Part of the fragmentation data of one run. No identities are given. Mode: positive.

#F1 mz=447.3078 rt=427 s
++++ [above 50% of base peak]: 255.2097 273.2173. +++ [15-50%]: 256.2125. ++ [4-15%]: 147.1144 161.1300 274.2222 149.0959 159.1132 131.0842 133.0999 123.1201.

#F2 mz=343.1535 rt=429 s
++++ [above 50% of base peak]: 105.0341. +++ [15-50%]: 163.0770 135.0450. ++ [4-15%]: 112.0752 323.2689 106.0423 136.0485 149.1364 134.1006 285.1414 159.0851 120.0591 201.1750 189.1624.

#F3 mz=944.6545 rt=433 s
++++ [above 50% of base peak]: 433.3262. +++ [15-50%]: 434.3323 415.3145. ++ [4-15%]: 273.2235 416.2809 416.3219 431.3144 435.3236 513.3311 355.2564 512.3331 143.1039 187.1097 455.3147.

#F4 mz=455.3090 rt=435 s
++++ [above 50% of base peak]: 455.3080. ++ [4-15%]: 199.1439 215.0871 193.0851 236.1224 238.1407 149.1311 147.0841 109.0674 227.0549 152.0351 159.1159 351.1782 107.0875 280.2921 211.1428 203.1373 363.2060 279.1887 241.1582 241.1956 95.0909 149.0856 265.1380 189.1210 121.0995 151.0757 151.0367.

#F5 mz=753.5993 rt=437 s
++++ [above 50% of base peak]: 359.2912. +++ [15-50%]: 360.2940 341.2812. ++ [4-15%]: 249.1830 323.2704 195.1356 149.1315 163.1459 177.1632 209.1521 263.1975 223.1663 135.1152 245.2243 191.1772 181.1228 277.2127.

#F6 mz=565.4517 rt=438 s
++++ [above 50% of base peak]: 359.2910. +++ [15-50%]: 360.2940 341.2814. ++ [4-15%]: 149.1343 342.2794 249.1805 323.2673 169.1167 324.2676 121.1018 177.1647 245.1893 361.3018 135.1182 195.1372 209.1516 235.1664 245.2209 277.2145.

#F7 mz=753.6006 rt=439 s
++++ [above 50% of base peak]: 359.2915. +++ [15-50%]: 360.2958 341.2822. ++ [4-15%]: 323.2710 195.1354 149.1309 249.1822 209.1521 263.1977 163.1464 177.1620 135.1154 245.2248 223.1659 361.2997 342.2859.

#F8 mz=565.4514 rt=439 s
++++ [above 50% of base peak]: 359.2924. +++ [15-50%]: 360.2960 341.2852 323.2724. ++ [4-15%]: 149.1305 195.1347 249.1812 163.1476 433.3243 137.0574 245.2251 361.3003 203.1786 357.2657 113.0623 177.1618 223.1628 149.0949 175.1474 235.1739 245.1876 324.2736 121.0982 237.1847 81.0681 109.1016 189.0923 111.0446.

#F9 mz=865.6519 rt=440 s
++++ [above 50% of base peak]: 433.3275. +++ [15-50%]: 434.3301 415.3173. ++ [4-15%]: 273.2177 416.3204 435.3335.

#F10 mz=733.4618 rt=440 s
++++ [above 50% of base peak]: 301.1383. +++ [15-50%]: 455.3092 302.1414. ++ [4-15%]: 456.3140.

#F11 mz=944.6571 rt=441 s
++++ [above 50% of base peak]: 433.3266. +++ [15-50%]: 434.3297. ++ [4-15%]: 415.3157 273.2177 512.3317 435.3324 494.3216.

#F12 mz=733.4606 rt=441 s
++++ [above 50% of base peak]: 301.1394. +++ [15-50%]: 455.3121 302.1433. ++ [4-15%]: 456.3177.

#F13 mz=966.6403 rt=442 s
++++ [above 50% of base peak]: 534.3124 455.3083. +++ [15-50%]: 535.3186. ++ [4-15%]: 456.3129 458.2834 536.3273 457.3194.

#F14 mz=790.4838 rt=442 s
++++ [above 50% of base peak]: 149.0215 205.0844. ++ [4-15%]: 494.3221 150.0257 279.1540 206.0886 512.3263 167.0324.

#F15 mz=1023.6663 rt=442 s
++++ [above 50% of base peak]: 512.3345 494.3241. +++ [15-50%]: 513.3380 495.3276. ++ [4-15%]: 341.2823 514.3409 496.3309.

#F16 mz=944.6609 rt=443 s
++++ [above 50% of base peak]: 433.3283. +++ [15-50%]: 434.3310. ++ [4-15%]: 415.3188 418.2903 273.2191 512.3338 494.3245.

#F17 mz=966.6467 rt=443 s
++++ [above 50% of base peak]: 534.3152 455.3091. +++ [15-50%]: 535.3177 456.3139 458.2787. ++ [4-15%]: 494.3228 536.3237 457.2026 512.3280 459.2885 454.2525 275.2765 333.2479 457.3261 139.0715 345.1302 454.2107 459.2299 225.1111 549.3597 227.0894 467.2903 435.3109 209.1182 397.1642 705.3332 153.0859 273.1797.

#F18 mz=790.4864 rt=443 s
++++ [above 50% of base peak]: 149.0223 205.0863. +++ [15-50%]: 494.3308 279.1625. ++ [4-15%]: 184.0735 281.1318 323.2725 373.1993 270.1362 185.0797 206.0955 495.3290 534.3109 552.3226 196.1137 191.1757 433.1064 180.0973 167.0327 412.2409 166.0605 189.0900 150.0259 203.1840 311.1446 357.1481 191.0592 437.1742.

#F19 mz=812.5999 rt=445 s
++++ [above 50% of base peak]: 494.3221 184.0714. +++ [15-50%]: 495.3261 512.3314 341.2805 301.1378. ++ [4-15%]: 418.2916 323.2706 279.2414 513.3468 534.3145 342.2847 379.1364 384.1770 358.2071 177.0916 218.1164 372.2224 389.1965 147.0804 385.1850 101.0597 493.3146 161.1344 325.1330 236.0966 455.3234 153.0590.

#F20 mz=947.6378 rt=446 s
++++ [above 50% of base peak]: 418.2928. +++ [15-50%]: 419.2950 436.2984. ++ [4-15%]: 433.3313 434.3232 437.3065 492.3065 512.3355 494.3217 177.0544.

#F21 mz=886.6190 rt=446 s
++++ [above 50% of base peak]: 494.3242. +++ [15-50%]: 512.3357 495.3289. ++ [4-15%]: 513.3422 341.2840 496.3304 418.2962 458.2831.

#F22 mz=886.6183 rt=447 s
++++ [above 50% of base peak]: 494.3251. +++ [15-50%]: 512.3336 495.3277 510.3186 492.3086 511.3227. ++ [4-15%]: 513.3406 341.2791 323.2703 455.3186 456.3240 342.2854.

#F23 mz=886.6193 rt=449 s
++++ [above 50% of base peak]: 510.3171 494.3253. +++ [15-50%]: 492.3076 512.3328 511.3210 455.3167 458.2821 493.3120 495.3291 453.2900. ++ [4-15%]: 513.3409 341.2805 456.3222 454.3012 511.2533 154.0475 136.0362.

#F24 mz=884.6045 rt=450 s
++++ [above 50% of base peak]: 458.2842 453.2960. +++ [15-50%]: 454.2980 455.3242. ++ [4-15%]: 510.3216 459.2924 457.3250 494.3226 511.3210 492.3034 418.2934 512.3272 456.3227.

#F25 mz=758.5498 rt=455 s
++++ [above 50% of base peak]: 458.2831. +++ [15-50%]: 459.2882. ++ [4-15%]: 456.2639 183.0605 323.2472 457.3839 439.3590 457.3525 123.0403 207.1723 184.0711 456.1617 197.0753 299.1579 336.1513 457.2932 371.1848 485.3600 137.0585 248.1261 531.3073 399.2318 147.0841 235.1308 383.1530.

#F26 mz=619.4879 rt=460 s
++++ [above 50% of base peak]: 321.2361 152.0694 134.0577. ++ [4-15%]: 322.2412 207.1697 116.0525 133.1041 123.0415 171.1213 325.1276 421.2179 113.0599 153.0945 169.1189 348.2922 231.1341 245.0706 121.1092 200.1520 215.1541 194.1158 221.1514 453.3379 145.0989 314.1727 177.1261 345.1965 253.1038.

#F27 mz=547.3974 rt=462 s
++++ [above 50% of base peak]: 249.1371. +++ [15-50%]: 547.4019. ++ [4-15%]: 545.3597 266.1615 250.1392 365.2295 191.0716 267.1663 193.0857 179.1058.

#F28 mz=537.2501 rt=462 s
++++ [above 50% of base peak]: 537.2497. +++ [15-50%]: 521.2970 503.2937. ++ [4-15%]: 478.2354 128.1035 237.1113 107.0482 153.0900 322.2474 207.0957 241.2061 179.1087 126.9865 522.3074 109.1004 535.3033 501.2717 504.3145 137.0652 203.0897 235.2318 104.1060 185.1008 189.1624 265.1031 237.1400 481.3880 364.2681.

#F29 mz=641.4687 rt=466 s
++++ [above 50% of base peak]: 343.2151. +++ [15-50%]: 341.1534. ++ [4-15%]: 344.2176 137.0592 639.3259 280.1184 343.1666 321.2357 341.2599 205.1207 121.0690 345.1316 377.3087 197.0763 159.1060 345.1955 342.1536 195.0964 183.1023 322.2302 229.1232 425.2197 579.2938 381.2229 344.1812 193.0938 421.3039 121.1029.

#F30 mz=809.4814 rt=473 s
++++ [above 50% of base peak]: 303.1679. +++ [15-50%]: 180.1007 791.4697 184.0730. ++ [4-15%]: 489.3133 297.1207 304.1712 586.2761 792.4725 501.2982 285.1216 666.3998 263.1211 214.1391 325.1640 385.1792 317.1836 507.3219 353.1887.

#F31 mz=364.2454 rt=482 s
++++ [above 50% of base peak]: 136.0382. +++ [15-50%]: 108.0434 110.0585. ++ [4-15%]: 95.0864 137.0429 364.2473 251.0472 154.0498 346.2384 109.1047 109.0455 81.0694.

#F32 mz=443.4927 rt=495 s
++++ [above 50% of base peak]: 203.2275 189.2076 207.2227 135.1482 217.2450 133.1333. +++ [15-50%]: 95.1064 161.1703 107.1093 147.1519 271.3027 443.4915 425.4743 149.1669 119.1131 221.2423 123.1468 175.1905 163.1849 191.2235 136.1512 105.0958 245.2850 109.1266 407.4547 201.2131 145.1386 229.2475.

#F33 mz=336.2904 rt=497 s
++++ [above 50% of base peak]: 224.1527. ++ [4-15%]: 195.1106 225.1559 336.2915 150.1093 152.1227.

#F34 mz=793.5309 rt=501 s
++++ [above 50% of base peak]: 378.2600. +++ [15-50%]: 416.2741 379.2627. ++ [4-15%]: 417.2774 418.2811 263.2345 245.2233 209.0754 136.0394 154.0487 262.1054 184.0695.

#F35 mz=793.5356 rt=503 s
++++ [above 50% of base peak]: 378.2610. +++ [15-50%]: 416.2772 379.2659. ++ [4-15%]: 136.0381 263.2342 417.2800 154.0498 306.1707 292.1565 245.2236 135.1171 380.2707 165.1657 109.0988.

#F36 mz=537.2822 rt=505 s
++++ [above 50% of base peak]: 537.2816 509.2857. +++ [15-50%]: 510.2964. ++ [4-15%]: 437.2682 179.0691 119.0806 522.2549 422.2436 153.0907 493.2188 295.1190 247.0907 436.2571 508.2381 123.0767 101.0618 279.1128 523.2688 180.1003 193.1135 181.0851 243.1723 123.0393 363.1921 475.2935 291.1768 319.1700 438.2662.

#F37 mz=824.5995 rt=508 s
++++ [above 50% of base peak]: 414.2989. +++ [15-50%]: 357.2779 415.2992 432.3020 339.2631. ++ [4-15%]: 184.0708 403.1974 358.2834 355.2545 433.3161 430.2944 357.1563 323.2832 201.0955 145.0283 193.1264 211.1541 261.1811 477.2281 135.0389 402.3094 434.3199 367.1346 307.2689 316.0963 363.1774 321.2776 509.2782.

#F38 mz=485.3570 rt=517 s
++++ [above 50% of base peak]: 485.3544. ++ [4-15%]: 137.0603 483.3346 236.1378 375.1691 483.3793 209.0804 465.3324 157.0798 283.1064 197.0939 181.1131 199.1561 429.1683 240.0774 113.0623 95.0865 179.0661 105.0730 207.0474 123.0374 222.0882 337.2752 368.1393 183.1385 253.1035 280.1162 125.0610.

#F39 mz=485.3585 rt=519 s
++++ [above 50% of base peak]: 485.3544. ++ [4-15%]: 237.1073 123.0421 375.1702 162.1354 155.0708. + [below 4%]: 167.0689 249.1074 181.0876 85.0290 195.0629 95.0881 221.1803 267.2158 108.0530 277.0435 281.1387 234.9802 269.0747 190.1202.

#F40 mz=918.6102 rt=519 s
++++ [above 50% of base peak]: 490.2915. +++ [15-50%]: 491.2972 508.3081 337.2552. ++ [4-15%]: 509.3053 526.3135 900.5870 137.0554 492.2972 457.2020 123.0386 864.5920 527.3246 459.2061 883.5873 528.3254 485.3566 339.2682 882.5864 343.1736 455.2152 147.0795 846.5583 227.1793 493.3147 517.2543 515.2567.

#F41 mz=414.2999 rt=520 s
++++ [above 50% of base peak]: 396.2882. +++ [15-50%]: 397.2854. ++ [4-15%]: 414.3017 121.0616 186.0587 394.2660 172.0390 184.0761.

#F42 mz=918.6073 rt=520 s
++++ [above 50% of base peak]: 490.2941. +++ [15-50%]: 491.3002 526.3127. ++ [4-15%]: 508.3041 900.5958 509.3015 337.2487 846.5640 882.5949 492.2945 918.6110 485.3488 883.5857 901.5975 864.5801 267.1164 527.3226.

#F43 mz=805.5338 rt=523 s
++++ [above 50% of base peak]: 414.2583. +++ [15-50%]: 415.2613. ++ [4-15%]: 416.2644 504.3367 396.2901 184.0705 237.1167 479.3240 352.2158 385.1902.

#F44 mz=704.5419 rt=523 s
++++ [above 50% of base peak]: 392.2770. +++ [15-50%]: 393.2803. ++ [4-15%]: 374.2651 299.2542 184.0735 394.2837 123.0389 393.1806 137.0566 383.2033.

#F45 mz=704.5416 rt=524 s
++++ [above 50% of base peak]: 392.2741. +++ [15-50%]: 393.2791. ++ [4-15%]: 184.0702 123.0415 255.1231 341.1475 299.2503 175.1502 335.2393 378.2049 403.3179 267.1105 394.2699 95.0507 125.0660 168.1508 239.1274 285.1142 702.3770 334.1683 337.1537 209.0777 313.1677 193.0857 211.1014 313.2766 185.0701 196.1447.

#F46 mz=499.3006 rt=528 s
++++ [above 50% of base peak]: 499.3013. +++ [15-50%]: 335.2223 267.1137 137.0546. ++ [4-15%]: 181.0812 223.0895 209.0757 255.1253 225.0722 254.1463 183.0579 179.0623 336.2196 110.0667 179.1039 107.0819 153.0950 253.1432 197.1232 418.2696 138.0642 165.0447 237.1015 109.1016 367.1627 219.0592 413.1466 174.1387.

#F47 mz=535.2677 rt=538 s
++++ [above 50% of base peak]: 535.2693. ++ [4-15%]: 507.2693 435.2505 449.2284 509.2833 506.2319 448.2219 433.1938. + [below 4%]: 437.2616 195.1049 461.2303 436.2583 508.2781 447.2075 434.2370 533.3007 197.0771 277.1761 193.0823 532.3853 359.1270 272.1206 533.4224 137.0741 123.0406 121.0653 420.1769 133.1061.

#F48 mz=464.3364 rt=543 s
++++ [above 50% of base peak]: 165.0932. +++ [15-50%]: 137.0997 166.0968 190.1241. ++ [4-15%]: 251.1436 250.1417 135.1177 306.2000 210.1187 181.0827 222.1944 237.1091 405.2555 177.0879 277.1694 107.0541 137.0528 121.0744 280.1593 109.0976 237.0775 235.1360 177.1288 193.0810 321.1253 334.1357 431.2644 184.0729.

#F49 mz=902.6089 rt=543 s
++++ [above 50% of base peak]: 492.3082. +++ [15-50%]: 493.3101 864.5731 508.3021 865.5720. ++ [4-15%]: 357.2788 494.3169 339.2684 355.2581 866.5762 509.3104 195.0990 239.0863 329.1622 848.5799 884.5900 882.5713 886.6117 510.3174 358.2615 885.6462 237.1140 443.1832.

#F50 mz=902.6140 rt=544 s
++++ [above 50% of base peak]: 492.3062. +++ [15-50%]: 493.3116. ++ [4-15%]: 357.2799 339.2664 508.2997 494.3111 864.5741 884.6201 866.6016.

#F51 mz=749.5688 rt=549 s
++++ [above 50% of base peak]: 357.2758. +++ [15-50%]: 339.2723. ++ [4-15%]: 261.1811 385.1804 358.2757 329.1428 215.1804 348.1359 197.0724 107.0862 263.1959 175.1338 109.0989 193.1179 181.0855 389.1869 314.1739 184.0728 328.2034 427.2492 311.1868 223.0601 747.4701 369.1933 714.5516 421.1785 189.1601 382.1946.

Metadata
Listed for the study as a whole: Homo sapiens, Bacteria
MS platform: Orbitrap Fusion
Preparation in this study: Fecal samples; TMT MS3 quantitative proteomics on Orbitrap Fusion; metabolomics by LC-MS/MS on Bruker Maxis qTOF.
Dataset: UC Severity Multiomics MSV000082094
Tags: Ulcerative Colitis, Metaproteomics, Quantitative Proteomics
Accession: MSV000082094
